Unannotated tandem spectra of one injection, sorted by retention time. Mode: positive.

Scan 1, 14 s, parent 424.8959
90.9755 [73%],
96.9220 [53%],
158.9651 [23%],
191.0399 [27%],
191.0763 [41%],
218.9160 [46%],
220.9337 [94%],
222.8640 [25%],
226.9459 [41%],
232.8977 [48%],
256.9295 [23%],
288.9202 [100%],
369.8981 [17%],
381.0247 [96%]

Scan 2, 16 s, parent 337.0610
132.0024 [6%],
146.0184 [1%],
160.0359 [1%],
162.0513 [1%],
164.0345 [1%],
175.0425 [2%],
178.0085 [3%],
203.0763 [3%],
204.0252 [13%],
204.0815 [1%],
233.0487 [3%],
247.0647 [4%],
279.0545 [10%],
337.0614 [100%]

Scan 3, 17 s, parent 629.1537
203.0764 [3%],
315.0822 [11%],
316.0881 [2%],
337.0623 [100%],
338.0652 [14%],
339.0687 [2%],
629.1517 [7%]

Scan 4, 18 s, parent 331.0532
80.9469 [2%],
161.0419 [3%],
164.9232 [2%],
174.0412 [3%],
182.0194 [4%],
243.0620 [10%],
256.8832 [3%],
261.0541 [3%],
263.0593 [3%],
272.7964 [3%],
287.0523 [14%],
305.0683 [7%],
329.0852 [4%],
331.0536 [100%]

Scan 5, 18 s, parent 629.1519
279.0577 [2%],
315.0813 [10%],
337.0621 [100%],
338.0662 [13%],
339.0672 [2%],
629.1531 [8%]

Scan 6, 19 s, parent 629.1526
315.0803 [12%],
337.0624 [100%],
338.0645 [14%],
339.0612 [3%],
629.1527 [8%]

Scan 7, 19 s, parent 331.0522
124.0039 [2%],
127.9973 [3%],
181.0640 [3%],
183.0412 [2%],
198.0071 [3%],
207.0459 [6%],
211.0358 [3%],
225.0556 [7%],
243.0674 [6%],
269.0432 [4%],
287.0560 [10%],
288.0625 [4%],
305.0667 [9%],
331.0536 [100%]

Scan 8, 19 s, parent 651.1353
269.0486 [5%],
315.0801 [100%],
316.0821 [10%],
317.0910 [3%],
337.0594 [3%],
359.0430 [55%],
360.0495 [8%],
651.1360 [33%]

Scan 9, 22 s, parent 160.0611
86.0606 [7%],
88.0388 [20%],
102.0549 [6%],
105.9903 [4%],
114.0553 [9%],
114.0885 [3%],
132.0655 [100%],
133.0709 [6%],
134.0705 [2%],
142.0487 [2%],
160.0620 [70%]

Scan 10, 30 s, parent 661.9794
191.0413 [8%],
315.0810 [100%],
368.9984 [23%],
374.9968 [15%],
419.9824 [8%],
514.9571 [8%],
528.0325 [8%],
577.0611 [7%],
601.1207 [8%],
612.9133 [7%],
616.1170 [7%],
622.0233 [45%],
647.0786 [8%],
660.0656 [11%]

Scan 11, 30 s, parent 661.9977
181.0664 [10%],
215.0867 [15%],
256.0631 [8%],
315.0768 [100%],
317.0781 [10%],
345.2264 [8%],
353.0255 [9%],
361.0248 [13%],
383.9646 [12%],
571.0862 [9%],
622.0439 [21%],
623.9894 [8%],
643.1186 [9%],
660.0036 [9%]

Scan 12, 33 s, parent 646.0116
230.9756 [7%],
315.0809 [16%],
353.0306 [22%],
354.0443 [7%],
430.0012 [13%],
470.9134 [7%],
544.8280 [10%],
582.9746 [8%],
588.8324 [9%],
609.9457 [12%],
610.9747 [9%],
633.1853 [7%],
643.9326 [12%],
644.0114 [100%]

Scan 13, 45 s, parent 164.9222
84.9602 [6%],
107.0502 [7%],
120.0806 [100%],
131.0480 [11%],
136.9522 [4%],
146.9338 [5%],
164.9232 [4%]

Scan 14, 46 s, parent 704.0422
188.0720 [11%],
315.0251 [6%],
320.8524 [7%],
390.8846 [6%],
572.8395 [6%],
616.8321 [9%],
639.8611 [9%],
643.9481 [13%],
644.0134 [100%],
645.0080 [16%],
645.9531 [6%],
646.0363 [10%],
667.8558 [6%],
698.0277 [6%]

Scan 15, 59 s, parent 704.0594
84.0802 [9%],
84.9113 [11%],
470.1701 [8%],
477.9512 [10%],
510.7907 [9%],
522.9447 [6%],
526.7484 [12%],
602.0248 [6%],
636.7539 [9%],
643.9446 [7%],
644.0119 [100%],
645.0170 [13%],
646.0101 [11%],
662.0168 [7%]

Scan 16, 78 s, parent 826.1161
107.9660 [7%],
146.0638 [10%],
189.0819 [7%],
204.8304 [7%],
205.1000 [29%],
206.1056 [8%],
207.0599 [8%],
227.0742 [7%],
408.4330 [8%],
413.9844 [6%],
415.9785 [7%],
622.0306 [100%],
623.0479 [22%],
781.8475 [7%]

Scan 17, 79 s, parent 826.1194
153.0220 [7%],
175.0359 [6%],
186.9567 [6%],
188.0710 [20%],
205.0981 [48%],
248.0102 [6%],
262.8864 [7%],
340.9607 [6%],
514.9964 [7%],
617.8683 [6%],
622.0288 [100%],
623.0361 [20%],
731.8238 [7%],
810.9399 [7%]

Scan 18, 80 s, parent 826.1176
188.0700 [15%],
205.0380 [6%],
205.0957 [33%],
331.9563 [7%],
366.0084 [7%],
474.8548 [7%],
477.9916 [5%],
481.1403 [5%],
520.0131 [5%],
540.0108 [8%],
622.0269 [100%],
623.0366 [15%],
644.0115 [16%],
792.1740 [6%]

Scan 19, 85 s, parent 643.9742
228.0798 [46%],
249.0551 [37%],
359.0441 [38%],
383.0038 [34%],
396.9625 [35%],
412.9763 [31%],
420.9058 [100%],
470.5338 [52%],
485.0800 [46%],
491.8521 [43%],
533.0082 [57%],
562.9491 [49%],
584.9838 [34%],
585.0313 [48%]

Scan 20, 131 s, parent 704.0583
317.0568 [9%],
362.8459 [8%],
428.9259 [13%],
463.9917 [10%],
530.8752 [11%],
539.2488 [12%],
603.3157 [10%],
613.9749 [11%],
644.0160 [100%],
644.7420 [8%],
645.0112 [27%],
645.9163 [11%],
645.9973 [9%],
678.3065 [12%]

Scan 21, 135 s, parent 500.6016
214.1577 [92%],
296.1516 [70%],
301.0121 [52%],
322.1848 [53%],
400.8286 [47%],
413.9395 [58%],
428.2202 [45%],
435.3364 [100%],
436.8891 [57%],
437.7350 [53%],
440.2039 [55%],
494.9380 [67%],
495.6000 [47%],
498.0961 [65%]

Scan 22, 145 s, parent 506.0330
102.0563 [49%],
114.0603 [46%],
116.0578 [56%],
160.0961 [51%],
199.0991 [46%],
200.1870 [51%],
222.0907 [59%],
388.9108 [51%],
435.9707 [52%],
472.2885 [60%],
472.7316 [52%],
488.3214 [81%],
503.2834 [79%],
506.0399 [100%]

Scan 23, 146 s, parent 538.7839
167.0800 [13%],
192.1081 [8%],
256.9718 [10%],
258.9630 [9%],
330.1670 [8%],
394.8898 [12%],
412.1950 [10%],
440.9603 [10%],
444.8419 [13%],
447.9388 [8%],
453.8744 [13%],
530.2712 [27%],
535.9479 [29%],
538.7773 [100%]

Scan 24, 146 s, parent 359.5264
86.0585 [27%],
120.0818 [100%],
121.0858 [35%],
157.1082 [24%],
175.1190 [46%],
195.1154 [54%],
210.1242 [76%],
217.1337 [21%],
254.1578 [48%],
262.1524 [20%],
272.1625 [39%],
274.1594 [20%],
322.1826 [31%],
329.6741 [33%]

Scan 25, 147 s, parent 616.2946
227.9249 [100%],
272.9356 [69%],
289.9442 [61%],
294.9437 [67%],
333.0951 [58%],
351.9630 [81%],
467.0091 [62%],
528.7945 [77%],
534.8004 [81%],
537.8639 [59%],
540.0077 [77%],
558.9941 [62%],
598.8793 [58%],
610.2968 [72%]

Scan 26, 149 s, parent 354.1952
120.0806 [100%],
121.0848 [11%],
157.1064 [12%],
167.1174 [12%],
175.1190 [21%],
176.1099 [15%],
195.1123 [12%],
210.1263 [32%],
237.1344 [10%],
254.1504 [14%],
264.1583 [11%],
321.6731 [11%],
322.1872 [25%],
348.1866 [20%]

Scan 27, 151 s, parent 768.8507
187.0721 [10%],
203.0724 [7%],
232.9868 [18%],
445.2554 [20%],
517.1772 [7%],
525.0008 [7%],
645.3372 [18%],
708.3332 [6%],
756.7828 [9%],
760.8350 [9%],
761.3350 [7%],
766.0561 [12%],
766.3932 [6%],
768.8508 [100%]

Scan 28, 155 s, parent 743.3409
329.1460 [25%],
381.1773 [36%],
434.1192 [24%],
498.5800 [24%],
552.9755 [24%],
606.8218 [42%],
622.9632 [26%],
672.8505 [29%],
691.9316 [28%],
705.4035 [24%],
719.9807 [25%],
722.5084 [28%],
732.6571 [24%],
743.3346 [100%]

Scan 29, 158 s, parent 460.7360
157.1011 [13%],
259.8607 [14%],
263.1410 [100%],
264.1499 [19%],
288.8942 [13%],
320.6542 [15%],
350.1743 [17%],
364.6984 [23%],
377.1925 [24%],
378.1955 [15%],
399.2213 [14%],
427.8945 [15%],
441.9550 [13%],
460.7342 [52%]

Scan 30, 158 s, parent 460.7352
263.1404 [100%],
264.1429 [39%],
292.1591 [14%],
315.1632 [11%],
320.6586 [14%],
329.6775 [22%],
350.1755 [18%],
351.1741 [23%],
363.1853 [12%],
369.6986 [13%],
378.6932 [11%],
379.1986 [21%],
422.2361 [16%],
460.7351 [27%]

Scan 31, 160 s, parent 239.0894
80.9472 [5%],
83.0222 [9%],
120.0823 [27%],
161.0130 [8%],
192.1005 [5%],
193.1038 [9%],
211.0360 [13%],
214.9820 [4%],
239.0914 [100%]

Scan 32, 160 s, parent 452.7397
175.0333 [10%],
217.0806 [11%],
237.1307 [13%],
239.0888 [22%],
242.1025 [12%],
248.8907 [11%],
263.1372 [100%],
264.1353 [10%],
347.1942 [16%],
347.7006 [9%],
361.1928 [16%],
370.1973 [14%],
408.2332 [18%],
411.8854 [10%]

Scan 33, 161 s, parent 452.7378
120.0799 [6%],
195.1151 [7%],
237.1306 [8%],
254.1635 [7%],
263.1392 [100%],
264.1442 [14%],
312.6594 [7%],
313.1651 [9%],
350.1707 [18%],
361.1925 [13%],
370.1964 [32%],
408.2303 [11%],
444.2243 [11%],
452.7375 [20%]

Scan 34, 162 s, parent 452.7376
120.0820 [9%],
254.1631 [7%],
263.1401 [100%],
264.1444 [17%],
265.1458 [7%],
312.6620 [6%],
321.6664 [7%],
355.1970 [6%],
356.1971 [8%],
370.2014 [17%],
370.6890 [8%],
408.2368 [8%],
444.2374 [9%],
452.7377 [15%]

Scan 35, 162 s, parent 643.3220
173.0819 [51%],
176.0317 [48%],
183.0981 [51%],
313.0851 [52%],
319.9676 [65%],
337.1848 [54%],
357.2517 [44%],
391.0063 [78%],
429.9145 [75%],
459.1902 [44%],
523.9218 [63%],
574.0782 [68%],
640.7787 [68%],
643.3157 [100%]

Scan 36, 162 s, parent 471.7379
86.0977 [100%],
87.0999 [39%],
253.1340 [39%],
282.9656 [38%],
289.0148 [56%],
307.1295 [44%],
325.1475 [33%],
330.2052 [33%],
364.0765 [33%],
365.8896 [33%],
370.9345 [39%],
374.6565 [52%],
420.9322 [49%],
421.4778 [35%]

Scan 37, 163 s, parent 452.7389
217.1369 [10%],
263.1400 [100%],
264.1402 [16%],
299.1690 [8%],
303.9686 [9%],
321.6704 [15%],
350.1682 [21%],
351.1778 [11%],
361.1918 [21%],
370.1983 [23%],
370.6956 [18%],
408.2322 [10%],
443.7304 [17%],
452.7384 [41%]

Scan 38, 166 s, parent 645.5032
216.0968 [80%],
318.0254 [80%],
335.9253 [44%],
368.3656 [39%],
417.0009 [44%],
485.8502 [41%],
498.9469 [42%],
508.9626 [64%],
575.0302 [53%],
584.4028 [39%],
588.8995 [50%],
610.3833 [69%],
638.3295 [100%],
643.9051 [45%]

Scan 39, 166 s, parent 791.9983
263.1401 [52%],
368.1562 [9%],
527.7469 [26%],
528.2379 [10%],
577.2702 [15%],
577.7805 [10%],
578.2729 [18%],
633.3453 [9%],
742.3976 [11%],
762.9930 [12%],
764.3554 [10%],
766.4189 [8%],
780.7399 [11%],
791.9969 [100%]

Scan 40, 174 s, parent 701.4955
177.0876 [8%],
227.1021 [8%],
345.1278 [10%],
364.3883 [9%],
432.9827 [8%],
448.2230 [7%],
593.6525 [10%],
612.7670 [10%],
643.8101 [15%],
644.0097 [100%],
645.0265 [12%],
694.3146 [11%],
697.0824 [11%],
701.5026 [32%]

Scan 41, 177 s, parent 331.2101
136.0753 [9%],
150.0884 [9%],
174.8280 [7%],
183.0685 [9%],
210.9398 [11%],
215.9026 [11%],
228.1507 [10%],
295.2018 [8%],
301.1220 [14%],
304.9683 [11%],
305.0898 [7%],
306.8969 [7%],
323.0074 [9%],
331.2111 [100%]

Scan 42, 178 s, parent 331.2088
131.0860 [10%],
143.0864 [9%],
171.0014 [11%],
174.0433 [10%],
182.0613 [9%],
203.0201 [8%],
217.0781 [13%],
240.0928 [10%],
263.0380 [17%],
293.1875 [9%],
294.0444 [9%],
298.1919 [10%],
329.2011 [15%],
331.2119 [100%]

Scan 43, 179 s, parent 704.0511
240.1607 [9%],
252.8973 [9%],
389.1432 [11%],
475.8644 [10%],
484.8666 [15%],
491.0093 [15%],
502.8930 [12%],
570.8331 [11%],
570.9495 [10%],
610.8403 [10%],
628.0522 [13%],
644.0188 [100%],
645.0110 [38%],
660.1550 [9%]

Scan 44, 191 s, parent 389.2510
149.0713 [7%],
159.0257 [7%],
185.0988 [70%],
186.1019 [15%],
228.1052 [9%],
245.9274 [13%],
257.1476 [8%],
307.1082 [8%],
349.0056 [8%],
367.9984 [10%],
369.2897 [12%],
372.2142 [8%],
387.2354 [16%],
389.2467 [100%]

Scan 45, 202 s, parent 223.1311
130.0728 [6%],
143.0165 [6%],
165.0496 [5%],
177.9524 [5%],
200.0942 [10%],
223.1304 [100%]

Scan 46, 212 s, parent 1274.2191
274.0936 [85%],
358.1676 [75%],
598.9444 [70%],
1119.3126 [73%],
1188.3550 [83%],
1206.6937 [84%],
1237.7913 [84%],
1238.7389 [77%],
1251.4696 [90%],
1257.3508 [77%],
1264.9246 [71%],
1269.8495 [74%],
1271.5247 [100%],
1274.2133 [88%]

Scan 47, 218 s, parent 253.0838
109.1004 [10%],
133.1017 [11%],
137.0915 [8%],
151.1465 [7%],
153.0908 [10%],
177.1315 [5%],
186.0916 [5%],
195.1381 [38%],
221.1527 [9%],
225.1820 [9%],
227.0346 [8%],
235.2084 [6%],
237.1485 [8%],
253.0855 [100%]

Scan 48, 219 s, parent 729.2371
225.0585 [2%],
269.0484 [7%],
275.0671 [4%],
287.0582 [5%],
305.0694 [4%],
323.0808 [7%],
499.1431 [35%],
500.1454 [9%],
517.1531 [100%],
518.1564 [34%],
519.1597 [7%]

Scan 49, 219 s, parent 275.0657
145.1082 [3%],
161.1306 [3%],
186.1063 [3%],
230.2472 [2%],
240.0721 [2%],
256.2624 [2%],
264.9455 [3%],
267.0461 [3%],
273.1146 [2%],
275.0661 [100%]

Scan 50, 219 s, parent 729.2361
269.0501 [4%],
275.0631 [2%],
287.0590 [3%],
305.0688 [4%],
323.0816 [5%],
499.1432 [28%],
500.1519 [12%],
501.1501 [3%],
517.1541 [100%],
518.1553 [31%],
519.1562 [7%],
540.1652 [3%]

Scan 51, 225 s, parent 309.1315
135.1152 [6%],
156.9906 [7%],
201.0807 [4%],
209.9269 [3%],
214.9971 [6%],
231.1687 [8%],
261.1215 [6%],
267.1361 [4%],
272.0740 [5%],
285.9493 [6%],
293.2106 [4%],
305.0336 [5%],
307.1888 [11%],
309.1326 [100%]

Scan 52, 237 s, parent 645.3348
184.9541 [65%],
213.9650 [57%],
316.0180 [70%],
323.8860 [57%],
328.2143 [55%],
367.8338 [53%],
440.7911 [87%],
443.8021 [80%],
469.3022 [100%],
470.2955 [90%],
553.6265 [75%],
572.6073 [72%],
573.8595 [60%],
597.9542 [65%]

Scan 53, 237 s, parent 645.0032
142.9905 [79%],
218.9009 [81%],
247.1720 [100%],
288.2107 [71%],
342.7248 [71%],
400.2645 [67%],
440.9300 [73%],
443.6879 [58%],
469.2918 [73%],
492.1876 [52%],
511.3013 [52%],
559.7440 [56%],
602.9794 [54%],
607.9241 [67%]

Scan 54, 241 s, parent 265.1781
142.9479 [8%],
174.8995 [7%],
209.8923 [7%],
220.9109 [17%],
221.0317 [5%],
231.9119 [11%],
265.1770 [100%]

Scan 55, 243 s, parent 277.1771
135.0795 [7%],
156.8919 [6%],
231.9374 [7%],
237.1433 [5%],
241.9298 [5%],
253.8634 [5%],
277.1793 [100%]

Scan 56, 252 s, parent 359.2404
179.0420 [6%],
206.8883 [8%],
210.8776 [7%],
311.2395 [8%],
315.8244 [9%],
341.2465 [6%],
359.2401 [100%]

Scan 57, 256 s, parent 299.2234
97.1049 [8%],
105.0694 [10%],
111.1187 [7%],
122.1033 [5%],
145.0999 [8%],
192.8815 [10%],
233.9021 [10%],
235.8871 [6%],
239.2061 [8%],
253.1790 [4%],
264.8769 [5%],
275.9457 [7%],
293.8363 [5%],
299.2212 [100%]

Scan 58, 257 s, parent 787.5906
184.0744 [100%],
185.0794 [12%],
305.1033 [6%],
520.3535 [6%],
524.3857 [7%],
551.7836 [6%],
611.8217 [8%],
624.5563 [5%],
662.6421 [5%],
670.7612 [5%],
705.8715 [5%],
719.6653 [6%],
742.0323 [7%],
743.1232 [5%]

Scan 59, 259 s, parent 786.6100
130.9625 [3%],
184.0733 [100%],
186.0701 [4%],
374.9298 [3%],
485.7545 [4%],
536.8806 [3%],
627.8293 [7%],
641.0142 [3%],
673.0461 [4%],
680.3541 [3%],
719.1694 [3%],
746.0897 [3%],
767.5444 [4%],
786.6006 [32%]

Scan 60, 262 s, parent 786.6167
125.0001 [9%],
184.0731 [100%],
185.0748 [13%],
191.9335 [5%],
400.2994 [6%],
421.1254 [5%],
425.0244 [6%],
432.1812 [6%],
451.0182 [4%],
513.1653 [4%],
692.9816 [4%],
724.5056 [4%],
726.4305 [7%],
782.5737 [4%]

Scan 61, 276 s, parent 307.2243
135.1198 [12%],
149.1323 [13%],
189.0046 [6%],
218.8744 [5%],
244.9092 [11%],
245.2340 [8%],
258.0840 [7%],
258.8739 [11%],
261.9259 [9%],
290.8851 [8%],
305.3076 [6%],
305.3372 [5%],
307.2272 [100%]

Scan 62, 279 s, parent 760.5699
184.0731 [100%],
184.1023 [3%],
185.0785 [3%],
346.7784 [4%],
380.7585 [4%],
444.9863 [3%],
451.2694 [5%],
521.2902 [3%],
538.0193 [3%],
606.0031 [3%],
654.7112 [3%],
734.7429 [3%],
741.5230 [2%],
745.1583 [3%]

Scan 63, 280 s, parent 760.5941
184.0732 [100%],
185.0769 [13%],
273.2664 [4%],
274.0876 [3%],
293.2045 [4%],
335.1912 [3%],
373.2072 [3%],
445.2728 [3%],
624.0542 [3%],
673.6287 [3%],
692.5793 [3%],
729.7083 [3%],
758.5614 [6%],
760.5847 [26%]

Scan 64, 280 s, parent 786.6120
125.0008 [3%],
184.0734 [100%],
185.0762 [8%],
415.1960 [2%],
524.3796 [3%],
786.6013 [60%]

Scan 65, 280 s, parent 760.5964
125.0010 [11%],
184.0750 [100%],
185.0787 [16%],
362.8155 [4%],
413.2242 [5%],
532.8133 [6%],
658.3905 [8%],
661.0399 [5%],
677.0533 [7%],
709.6689 [5%],
740.3459 [5%],
742.0542 [5%],
758.5620 [5%],
760.5882 [56%]

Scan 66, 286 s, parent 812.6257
120.0812 [5%],
184.0731 [100%],
185.0776 [15%],
496.6945 [5%],
536.8481 [5%],
549.4788 [5%],
588.7065 [6%],
625.5261 [5%],
651.5236 [4%],
696.4250 [5%],
750.5219 [9%],
808.5951 [8%],
809.5798 [8%],
810.5944 [7%]

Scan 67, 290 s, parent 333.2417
81.0715 [7%],
177.1629 [11%],
213.8668 [9%],
231.8747 [6%],
258.9277 [7%],
268.8813 [5%],
274.9531 [10%],
286.8493 [7%],
293.1638 [8%],
300.1620 [10%],
309.8981 [7%],
328.8218 [6%],
331.3417 [7%],
333.2443 [100%]

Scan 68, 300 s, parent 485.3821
111.1158 [86%],
172.1422 [73%],
245.1563 [71%],
259.1957 [71%],
277.2331 [88%],
402.1431 [80%],
403.3553 [96%],
409.1714 [78%],
425.3460 [75%],
429.3728 [100%],
446.2260 [88%],
447.2793 [76%],
447.3351 [73%],
482.3481 [78%]

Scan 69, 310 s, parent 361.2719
125.0546 [5%],
203.0235 [3%],
301.1445 [6%],
331.2931 [4%],
338.7086 [6%],
361.2716 [100%]

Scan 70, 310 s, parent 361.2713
76.9959 [4%],
80.9481 [5%],
184.8935 [7%],
229.0463 [7%],
271.0533 [4%],
304.2594 [5%],
308.9739 [6%],
318.1639 [9%],
331.3635 [5%],
342.1968 [8%],
347.2860 [3%],
359.2205 [4%],
361.2724 [100%]

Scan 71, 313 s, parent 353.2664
75.0269 [9%],
99.0623 [14%],
111.1176 [6%],
145.0977 [12%],
186.1008 [7%],
187.1505 [12%],
206.9955 [7%],
216.7786 [6%],
295.2835 [8%],
313.2994 [20%],
314.2951 [7%],
331.3050 [100%],
331.8253 [8%],
349.3132 [19%]

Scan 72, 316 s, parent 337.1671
128.1061 [11%],
157.0022 [16%],
157.0288 [10%],
169.0155 [16%],
172.9921 [11%],
176.9873 [11%],
177.1636 [10%],
181.0472 [11%],
185.0155 [16%],
203.0618 [11%],
205.0301 [10%],
225.0349 [19%],
237.0470 [13%],
337.1662 [100%]

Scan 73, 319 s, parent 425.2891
107.0861 [5%],
141.0014 [9%],
171.0059 [8%],
233.8954 [6%],
251.9185 [6%],
277.2583 [8%],
329.8824 [8%],
331.2599 [7%],
357.2514 [5%],
359.1745 [11%],
363.2861 [5%],
377.3500 [6%],
405.3335 [5%],
425.2891 [100%]

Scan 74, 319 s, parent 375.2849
125.0052 [52%],
132.0973 [100%],
212.8678 [50%],
279.2316 [43%],
341.1745 [57%],
349.8835 [50%],
358.7696 [61%],
373.1220 [48%],
373.1679 [59%]

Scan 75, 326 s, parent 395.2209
158.9944 [15%],
167.0379 [20%],
170.9961 [21%],
313.1686 [80%],
331.1749 [73%],
332.1801 [16%],
349.1885 [100%],
350.1914 [16%],
351.1797 [15%],
367.2007 [82%],
368.2001 [16%],
369.1887 [22%],
372.2062 [35%],
374.1992 [15%]

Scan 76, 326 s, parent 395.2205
167.0392 [25%],
170.9949 [27%],
172.9898 [19%],
173.0087 [18%],
191.0216 [16%],
313.1697 [59%],
315.1652 [21%],
331.1801 [100%],
333.1736 [21%],
349.1875 [50%],
351.1758 [20%],
367.1989 [68%],
369.1954 [24%],
372.2018 [36%]

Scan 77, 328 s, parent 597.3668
133.0626 [12%],
334.1583 [10%],
340.2312 [11%],
373.1868 [10%],
374.1882 [10%],
375.1956 [17%],
388.2131 [13%],
391.1976 [100%],
392.1984 [14%],
393.1913 [57%],
460.3760 [10%],
506.3686 [11%],
594.3250 [10%],
597.3694 [20%]

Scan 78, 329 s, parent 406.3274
121.1039 [12%],
163.1583 [10%],
163.9871 [6%],
184.0729 [44%],
226.0424 [8%],
289.1448 [7%],
290.1802 [10%],
301.0280 [9%],
323.9949 [9%],
355.2207 [7%],
360.3352 [24%],
386.3329 [16%],
404.3210 [12%],
406.3314 [100%]

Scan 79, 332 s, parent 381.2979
149.1296 [3%],
151.0763 [5%],
184.0725 [2%],
189.0169 [7%],
203.0203 [3%],
205.1618 [3%],
312.1523 [6%],
315.2280 [3%],
338.3379 [6%],
363.3347 [16%],
377.7795 [2%],
381.3009 [100%]

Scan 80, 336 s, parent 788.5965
184.0737 [100%],
185.0764 [6%],
786.6019 [46%]

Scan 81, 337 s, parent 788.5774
184.0737 [100%],
185.0771 [5%],
786.6028 [38%]

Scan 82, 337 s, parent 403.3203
123.0422 [7%],
125.1339 [6%],
145.9642 [8%],
161.0329 [9%],
239.2387 [7%],
309.1917 [4%],
331.2973 [7%],
332.3056 [7%],
335.7889 [5%],
377.0031 [5%],
394.2434 [5%],
401.3135 [6%],
403.3156 [100%]

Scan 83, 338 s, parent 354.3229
99.0652 [9%],
118.0698 [8%],
125.1376 [10%],
147.0820 [18%],
177.1225 [8%],
183.9238 [8%],
192.1372 [8%],
248.2085 [9%],
294.8856 [8%],
295.2844 [18%],
313.2906 [33%],
331.3050 [100%],
332.3044 [31%],
333.2964 [9%]

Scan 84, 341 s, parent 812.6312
184.0733 [100%],
185.0758 [4%],
808.5888 [2%],
809.5901 [3%],
810.6044 [3%]

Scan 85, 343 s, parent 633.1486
97.1008 [10%],
226.0574 [10%],
267.0898 [10%],
285.8118 [10%],
287.0062 [10%],
355.0826 [11%],
356.0576 [11%],
357.0615 [18%],
372.1626 [10%],
373.1075 [11%],
432.0902 [11%],
446.1189 [8%],
631.3322 [8%],
633.1489 [100%]

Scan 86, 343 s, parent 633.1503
137.0577 [2%],
224.0631 [4%],
225.0658 [3%],
267.0054 [2%],
299.0862 [5%],
356.0768 [3%],
357.0660 [4%],
371.1049 [4%],
373.1020 [3%],
374.1024 [4%],
431.0943 [4%],
432.0802 [3%],
631.4615 [5%],
633.1501 [100%]

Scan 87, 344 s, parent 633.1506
209.0221 [5%],
223.0659 [9%],
225.0665 [5%],
227.0403 [6%],
281.0462 [4%],
355.0715 [9%],
357.0580 [4%],
358.0613 [6%],
361.0306 [4%],
371.0955 [5%],
373.1009 [10%],
446.1221 [5%],
480.0585 [4%],
633.1520 [100%]

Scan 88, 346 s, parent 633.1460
190.9127 [13%],
209.0314 [19%],
306.1006 [19%],
324.1142 [19%],
331.1031 [22%],
332.1026 [16%],
335.1586 [18%],
344.0999 [16%],
365.3108 [13%],
630.2398 [35%],
630.4427 [13%],
631.3753 [15%],
631.4593 [40%],
633.1530 [100%]

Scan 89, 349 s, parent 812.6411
184.0733 [100%],
185.0758 [5%],
186.0802 [2%],
808.5870 [5%],
809.5841 [5%],
810.5921 [6%]

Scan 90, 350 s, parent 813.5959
125.0009 [2%],
184.0739 [100%],
185.0762 [4%],
809.5911 [3%],
811.6025 [2%]

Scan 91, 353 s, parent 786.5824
184.0735 [100%],
185.0767 [5%]

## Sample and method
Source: Homo sapiens
Acquired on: maXis
Project: DrugMetabolism
Tags: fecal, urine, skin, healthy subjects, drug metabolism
